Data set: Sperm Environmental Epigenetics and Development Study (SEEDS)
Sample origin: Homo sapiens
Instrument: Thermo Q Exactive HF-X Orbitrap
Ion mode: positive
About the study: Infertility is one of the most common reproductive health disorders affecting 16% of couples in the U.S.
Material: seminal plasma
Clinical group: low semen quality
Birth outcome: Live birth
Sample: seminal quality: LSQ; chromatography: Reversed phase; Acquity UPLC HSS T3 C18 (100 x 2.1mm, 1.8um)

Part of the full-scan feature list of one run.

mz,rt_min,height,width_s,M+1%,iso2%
403.7512,12.52,2.1e6,7,-,-
423.2379,12.52,2.1e6,7,-,-
271.1879,12.52,1.4e6,7,-,-
797.5322,12.54,1.0e6,8,-,-
357.2036,12.57,2.2e7,6,20,-
353.2299,12.57,2.2e7,4,18,-
389.2323,12.57,1.5e7,6,-,-
447.2356,12.57,1.5e7,6,23,-
407.2429,12.57,5.5e6,6,26,-
421.2583,12.57,3.6e6,6,-,-
343.2268,12.57,2.9e6,6,-,-
371.2217,12.57,2.2e6,4,-,-
219.1381,12.57,2.2e6,6,-,-
361.2374,12.57,1.8e6,6,-,-
325.2163,12.57,8.8e5,6,-,-
455.8113,12.57,8.4e5,8,-,-
237.1461,12.59,7.0e6,4,-,-
134.9966,12.59,6.1e6,14,-,-
400.2775,12.59,1.3e6,12,55,-
127.1119,12.59,1.0e6,4,-,-
215.1643,12.59,9.5e5,8,-,-
244.2635,12.62,5.3e6,6,-,-
223.1668,12.62,1.0e6,6,-,-
309.2033,12.62,8.9e5,12,-,-
277.1798,12.64,5.4e6,5,-,-
315.1954,12.67,1.6e7,6,21,-
134.9966,12.67,6.2e6,43,-,-
331.2478,12.67,3.1e6,8,-,-
297.1848,12.67,2.8e6,6,-,-
313.2372,12.67,1.9e6,9,-,-
712.4790,12.67,1.5e6,14,46,-
390.7655,12.67,1.4e6,6,-,-
162.9915,12.67,9.8e5,101,-,-
418.2951,12.67,9.6e5,8,-,-
196.0030,12.69,2.0e7,60,4,-
163.9767,12.69,1.9e7,60,-,-
127.0347,12.69,4.8e6,155,-,-
155.0296,12.69,4.2e6,155,-,-
249.1460,12.69,3.3e6,6,-,-
168.0080,12.69,1.3e6,138,-,-
245.9853,12.69,1.0e6,93,-,-
227.1637,12.69,9.8e5,8,-,-
151.0053,12.72,2.0e7,12,-,-
167.0703,12.72,1.4e7,5,-,-
249.1824,12.72,5.0e6,5,-,-
149.0598,12.72,3.6e6,5,-,-
136.9897,12.72,3.4e6,175,-,-
253.1410,12.72,3.3e6,8,-,-
474.3217,12.72,2.2e6,5,-,-
193.0385,12.72,1.9e6,38,-,-
473.2957,12.72,1.7e6,5,-,-
255.1566,12.72,1.5e6,8,-,-
143.1068,12.72,1.1e6,8,-,-
260.0009,12.72,9.2e5,137,-,-
385.2351,12.72,8.7e5,11,-,-
141.0911,12.75,1.4e7,6,-,-
173.0289,12.75,1.2e7,226,-,-
181.0385,12.75,9.7e6,36,-,-
429.2249,12.75,2.7e6,8,-,-
403.1792,12.75,1.2e6,8,-,-
118.9791,12.77,1.9e7,38,2,-
182.0237,12.77,1.3e7,55,-,-
317.1723,12.77,1.0e7,4,-,-
132.9584,12.77,1.0e7,77,-,-
84.9598,12.77,7.8e6,145,-,-
149.9976,12.77,4.9e6,194,-,-
798.5163,12.77,2.6e6,9,46,-
476.3374,12.77,9.1e5,14,-,-
151.0165,12.77,8.9e5,153,-,-
88.9911,12.77,8.5e5,117,-,-
368.1891,12.79,5.6e6,7,-,-
427.2093,12.79,2.8e6,9,-,-
209.1537,12.79,2.4e6,6,-,-
390.2638,12.79,2.3e6,6,-,-
361.2373,12.79,1.7e6,4,-,-
343.2268,12.79,1.6e6,6,-,-
389.2299,12.82,2.3e7,6,-,-
349.2374,12.82,4.0e6,6,-,-
367.2480,12.82,1.6e6,6,-,-
164.9804,12.82,8.3e5,126,-,-
244.2636,12.84,4.8e6,7,13,-
217.1224,12.84,2.9e6,6,-,-
133.0649,12.84,2.2e6,14,-,-
199.1119,12.84,1.5e6,10,-,-
357.2146,12.84,1.3e6,9,-,-
430.2954,12.87,1.4e7,13,30,4
373.1687,12.92,1.8e7,6,20,-
301.2161,12.92,1.7e7,4,22,-
379.1855,12.92,1.4e7,6,20,-
349.2374,12.92,1.0e7,7,21,-
159.0806,12.92,8.2e6,6,-,-
423.1677,12.92,7.6e6,6,21,32
145.0649,12.92,7.2e6,6,-,-
229.1224,12.92,5.6e6,7,-,-
271.2056,12.92,5.0e6,6,-,-
331.2267,12.92,4.4e6,7,-,-
203.1431,12.92,3.5e6,11,-,-
713.4006,12.92,3.2e6,11,-,-
117.0700,12.92,3.1e6,6,-,-
419.1740,12.92,3.0e6,10,-,-
91.0543,12.92,2.9e6,11,-,-
115.0543,12.92,2.7e6,10,-,-
253.1951,12.92,2.7e6,7,-,-
74.7986,12.92,2.6e6,6,-,-
169.1013,12.92,2.6e6,7,-,-
131.0857,12.92,2.5e6,6,-,-
211.1118,12.92,2.5e6,7,-,-
129.0700,12.92,2.4e6,6,-,-
173.0962,12.92,2.3e6,6,-,-
191.1431,12.92,2.3e6,6,-,-
155.0857,12.92,2.1e6,6,-,-
402.1489,12.92,2.1e6,7,-,-
263.1794,12.92,2.0e6,11,-,-
143.0857,12.92,1.9e6,6,-,-
147.0806,12.92,1.8e6,7,-,-
141.0700,12.92,1.6e6,14,-,-
187.1483,12.92,1.5e6,4,-,-
387.1845,12.92,1.5e6,6,-,-
197.1326,12.92,1.5e6,10,-,-
784.5000,12.92,1.4e6,7,-,-
121.0649,12.92,1.3e6,11,-,-
141.1275,12.92,1.2e6,6,-,-
189.1275,12.92,1.1e6,9,-,-
109.0649,12.92,1.0e6,6,-,-
349.1987,12.94,3.3e6,4,-,-
425.1178,12.94,8.8e5,11,-,-
405.2272,12.96,2.2e7,4,26,-
387.2166,12.96,4.5e6,4,-,-
240.1651,12.99,4.3e6,4,-,-
432.3109,12.99,3.4e6,10,26,-
129.1275,12.99,2.4e6,4,-,-
391.1793,12.99,1.5e6,10,-,-
197.0962,12.99,1.4e6,10,-,-
354.1952,13.01,2.2e7,6,46,-
405.1949,13.01,2.2e7,6,24,-
420.1594,13.01,9.2e6,4,35,-
389.1409,13.01,8.4e6,6,14,84
89.2992,13.01,8.1e6,4,-,-
707.3836,13.01,7.3e6,6,37,-
89.3001,13.01,5.5e6,4,-,-
79.3012,13.01,5.4e6,8,-,-
373.1985,13.01,5.2e6,7,-,-
185.0962,13.01,4.6e6,4,-,-
373.1775,13.01,4.5e6,8,-,-
79.3020,13.01,3.7e6,8,-,-
201.1275,13.01,3.4e6,10,-,-
452.1857,13.01,2.9e6,7,-,-
393.1366,13.01,2.8e6,7,-,-
203.1067,13.01,2.6e6,8,-,-
411.2121,13.01,2.5e6,7,-,-
219.1381,13.01,2.3e6,8,-,-
341.2296,13.01,2.2e6,4,-,-
389.2177,13.01,2.0e6,7,-,-
105.0700,13.01,2.0e6,6,-,-
183.1170,13.01,1.9e6,8,-,-
289.2161,13.01,1.9e6,11,-,-
128.0622,13.01,1.9e6,6,-,-
399.1924,13.01,1.9e6,7,-,-
430.1441,13.01,1.7e6,8,-,-
443.1910,13.01,1.7e6,10,-,-
89.5501,13.01,1.6e6,8,-,-
388.1440,13.01,1.5e6,8,-,-
257.1900,13.01,1.5e6,10,-,-
167.0857,13.01,1.5e6,11,-,-
420.1701,13.01,1.2e6,8,-,-
89.5510,13.01,1.1e6,10,-,-
94.0414,13.01,1.0e6,16,-,-
380.2799,13.01,8.2e5,11,-,-
391.2455,13.03,4.1e6,6,-,-
253.1410,13.03,1.5e6,4,-,-
389.2298,13.06,8.7e6,7,21,-
225.1465,13.06,1.8e6,6,-,-
103.9782,13.06,1.6e6,168,-,-
150.9689,13.06,9.6e5,182,-,-
834.5166,13.06,8.2e5,11,-,-
464.2798,13.08,9.3e6,6,-,-
392.2795,13.08,7.1e6,6,-,-
283.1880,13.08,5.9e6,6,-,-
251.1617,13.08,3.0e6,6,-,-
243.1955,13.08,2.6e6,6,-,-
204.1092,13.08,2.0e6,8,-,-
193.1588,13.08,8.6e5,8,-,-
333.2422,13.11,1.3e7,4,20,-
327.2317,13.11,1.1e7,9,22,-
275.1616,13.11,1.0e7,6,13,-
345.2423,13.11,8.5e6,12,23,-
375.1842,13.11,7.4e6,6,-,-
429.2247,13.11,5.3e6,4,-,-
407.2427,13.11,4.7e6,4,-,-
363.2528,13.11,4.7e6,10,-,-
253.1798,13.11,4.1e6,4,-,-
111.1169,13.11,4.0e6,6,-,-
199.1694,13.11,3.8e6,6,-,-
197.1173,13.11,2.2e6,4,-,-
131.0857,13.11,1.8e6,7,-,-
173.1326,13.11,1.7e6,16,-,-
117.0700,13.11,1.5e6,7,-,-
451.2369,13.11,1.1e6,7,-,-
309.2035,13.11,9.4e5,17,-,-
255.2106,13.11,9.1e5,6,-,-
273.1095,13.13,1.4e7,6,-,-
407.2104,13.13,1.2e7,6,20,-
695.4498,13.13,1.1e7,6,42,-
273.2211,13.13,1.1e7,6,21,-
149.0234,13.13,4.9e6,6,-,-
283.2055,13.13,4.9e6,6,-,-
381.2011,13.13,4.1e6,6,22,-
89.8031,13.13,3.9e6,6,-,-
89.8040,13.13,2.6e6,6,-,-
163.0390,13.13,2.5e6,6,-,-
181.0495,13.13,2.2e6,6,-,-
251.1276,13.13,1.8e6,7,-,-
203.1431,13.13,1.8e6,6,-,-
105.0700,13.13,1.8e6,7,-,-
207.1355,13.13,1.5e6,4,-,-
375.1930,13.13,1.5e6,6,-,-
187.1118,13.13,1.4e6,6,-,-
421.1896,13.13,1.3e6,7,-,-
832.5007,13.13,1.2e6,6,-,-
129.0700,13.13,1.2e6,7,-,-
119.0857,13.13,8.8e5,7,-,-
291.2317,13.15,1.9e7,6,19,-
351.2529,13.15,1.1e7,6,22,-
425.1830,13.15,6.0e6,4,-,-
423.1830,13.15,5.4e6,4,-,-
422.1749,13.15,4.9e6,6,-,-
159.1169,13.15,4.1e6,4,-,-
205.1223,13.15,3.3e6,6,-,-
427.1787,13.15,2.3e6,4,-,-
454.2012,13.15,2.0e6,4,-,-
343.2454,13.15,1.8e6,6,-,-
219.1743,13.15,1.6e6,4,-,-
422.1857,13.15,1.4e6,4,-,-
177.1275,13.15,8.8e5,7,-,-
383.2191,13.18,1.3e6,7,-,-
368.2795,13.18,1.0e6,7,-,-
120.9795,13.20,2.2e7,51,-,-
163.9876,13.23,1.2e7,52,4,-
667.4212,13.23,1.1e6,9,-,-
134.1176,13.25,1.8e7,96,-,-
296.2195,13.25,2.7e6,6,-,-
161.0123,13.25,2.4e6,145,-,-
316.2846,13.25,2.1e6,5,-,-
228.1958,13.25,2.0e6,8,-,-
355.1879,13.25,1.9e6,10,-,-
419.2405,13.25,1.4e6,8,-,-
221.1515,13.25,9.0e5,18,-,-
375.2142,13.28,2.3e6,6,-,-
305.1722,13.28,1.6e6,8,-,-
405.2612,13.31,8.3e6,11,-,-
295.2268,13.31,3.3e6,6,-,-
120.9795,13.33,2.3e7,9,-,-
168.9804,13.33,1.8e7,60,-,-
118.9791,13.33,1.8e7,11,-,-
99.0805,13.33,1.5e7,142,-,-
832.5008,13.33,2.4e6,6,68,-
209.1537,13.33,2.2e6,6,-,-
311.2192,13.36,7.5e6,6,16,-
73.0649,13.36,7.4e6,524,-,-
707.4139,13.36,1.6e6,12,-,-
649.4105,13.36,1.1e6,6,-,-
251.1979,13.39,1.1e6,11,-,-
370.2046,13.41,2.2e7,6,20,4
135.1169,13.41,7.7e6,8,-,-
153.1275,13.41,6.6e6,6,-,-
121.1013,13.41,1.5e6,6,-,-
107.0856,13.41,1.2e6,9,-,-
105.0700,13.41,1.1e6,14,-,-
473.2957,13.41,1.0e6,9,73,-
119.0857,13.41,9.9e5,8,-,-
392.1866,13.41,9.0e5,8,-,-
182.0237,13.44,1.4e7,76,-,-
359.2191,13.44,3.1e6,5,-,-
269.1722,13.44,1.8e6,6,-,-
301.2162,13.44,1.8e6,6,-,-
180.0284,13.44,9.1e5,185,-,-
441.2981,13.44,8.8e5,6,-,-
151.0053,13.46,2.2e7,9,-,-
177.0072,13.46,5.4e6,172,-,-
317.1723,13.46,3.3e6,5,-,-
121.0174,13.46,1.6e6,155,-,-
239.1273,13.46,1.2e6,12,-,-
181.0384,13.49,1.0e7,33,5,-
387.2165,13.49,2.4e6,6,-,-
370.2047,13.51,1.9e7,6,-,-
347.1253,13.51,4.3e6,5,-,-
117.9894,13.51,1.0e6,620,-,-
191.1795,13.54,2.1e7,5,14,-
223.2057,13.54,1.7e7,5,-,-
209.1900,13.54,1.5e7,9,13,-
135.1169,13.54,1.0e7,5,-,-
153.1275,13.54,8.4e6,6,11,-
311.1529,13.54,4.7e6,8,-,-
832.5007,13.54,4.7e6,6,58,-
109.1013,13.54,2.2e6,6,-,-
95.0856,13.54,2.0e6,8,-,-
121.1013,13.54,1.9e6,6,-,-
107.0856,13.54,1.5e6,6,-,-
149.1326,13.54,1.4e6,8,-,-
167.1432,13.54,1.4e6,8,-,-
151.1483,13.54,1.2e6,11,-,-
125.0962,13.54,8.1e5,9,-,-
361.2372,13.56,8.9e6,6,-,-
343.2267,13.56,7.9e6,6,-,-
221.1173,13.56,4.5e6,8,-,-
325.2161,13.56,2.5e6,5,-,-
798.5164,13.56,1.9e6,6,50,26
448.3060,13.56,9.7e5,6,-,-
163.9876,13.59,1.4e7,22,-,-
241.1774,13.59,5.1e6,5,-,-
103.0067,13.59,3.7e6,171,-,-
150.0156,13.59,3.1e6,167,-,-
272.2947,13.59,2.8e6,6,-,-
209.1537,13.59,1.5e6,5,-,-
756.4690,13.59,8.7e5,13,58,-
122.9750,13.62,9.3e6,76,-,-
331.1879,13.62,2.8e6,6,-,-
834.5167,13.62,1.5e6,11,53,-
151.0053,13.64,2.1e7,8,-,-
144.9810,13.64,2.2e6,163,-,-
163.9876,13.67,1.4e7,21,-,-
134.9966,13.67,5.6e6,23,-,-
201.0435,13.67,4.6e6,155,-,-
136.0045,13.67,2.9e6,167,-,-
782.5215,13.67,1.1e6,6,-,-
134.1176,13.70,2.0e7,31,-,-
185.9742,13.70,1.0e6,150,-,-
448.3060,13.72,1.2e6,6,-,-
272.2947,13.75,1.9e6,6,-,-
331.1879,13.78,1.4e7,6,-,-
385.2349,13.78,1.2e7,6,-,-
363.2529,13.78,3.8e6,5,-,-
299.1618,13.80,1.4e7,6,-,-
311.1617,13.80,6.1e6,5,-,-
161.0962,13.80,3.1e6,5,-,-
316.2846,13.80,2.9e6,8,-,-
337.0748,13.80,1.9e6,21,-,-
325.1985,13.80,1.3e6,6,-,-
134.9966,13.83,5.3e6,74,-,-
289.1773,13.83,4.8e6,11,-,-
249.1850,13.83,4.3e6,5,-,-
768.5054,13.83,2.6e6,6,47,-
257.1511,13.85,4.5e6,5,-,-
172.9790,13.85,1.8e6,238,-,-
253.2138,13.88,8.4e6,9,-,-
221.1513,13.88,1.8e6,5,-,-
219.1381,13.88,1.0e6,6,-,-
384.2203,13.93,1.0e7,6,19,-
784.5368,13.93,1.2e6,11,-,-
293.1269,13.93,1.0e6,8,-,-
215.0833,13.93,8.7e5,5,-,-
219.1744,13.96,3.9e6,8,-,-
100.0839,13.96,9.5e5,418,-,-
119.0857,13.96,9.2e5,5,-,-
357.2035,13.99,6.2e6,6,23,-
317.2112,13.99,2.4e6,6,-,-
335.2208,13.99,2.1e6,6,-,-
372.2203,13.99,1.9e6,5,-,-
301.1409,14.01,3.9e6,6,-,-
149.0232,14.01,3.5e6,6,-,-
281.1723,14.01,2.1e6,8,-,-
181.0496,14.01,1.7e6,6,-,-
233.0697,14.01,1.5e6,160,-,-
151.0054,14.04,2.3e7,14,-,-
134.1176,14.04,2.1e7,14,-,-
782.5211,14.04,2.4e6,10,53,-
174.9757,14.04,1.3e6,206,-,-
133.0347,14.07,7.4e6,223,-,-
217.0159,14.07,1.4e6,188,-,-
118.9793,14.09,1.7e7,6,-,-
121.9874,14.09,8.4e6,119,-,-
135.0330,14.09,3.6e6,127,-,-
333.2034,14.09,2.2e6,6,-,-
117.9822,14.09,1.1e6,225,-,-
176.9745,14.09,8.7e5,193,-,-
138.9835,14.12,1.4e6,139,-,-
365.1360,14.17,5.2e6,6,-,-
163.0755,14.17,2.4e6,6,-,-
243.1356,14.17,2.1e6,5,-,-
255.1930,14.20,4.9e6,10,-,-
161.0962,14.20,2.0e6,6,-,-
344.3159,14.20,1.3e6,5,-,-
317.2112,14.23,1.0e7,5,-,-
335.2217,14.23,6.3e6,5,-,-
299.2006,14.23,1.5e6,5,-,-
768.5056,14.23,1.1e6,6,-,-
339.2505,14.25,1.1e7,8,-,-
337.2348,14.25,3.6e6,6,19,-
132.9584,14.28,9.4e6,17,-,-
168.9804,14.30,2.2e7,69,-,-
91.0543,14.33,2.1e7,6,-,-
342.3367,14.33,2.0e7,6,23,-
313.1434,14.33,1.7e7,6,-,-
163.9876,14.33,1.5e7,30,-,-
93.0547,14.33,1.9e6,569,-,-
283.2632,14.33,1.6e6,6,-,-
291.1929,14.33,8.6e5,6,-,-
129.0304,14.36,1.0e7,93,-,-
291.2294,14.36,2.5e6,5,-,-
163.0391,14.38,2.0e7,9,9,-
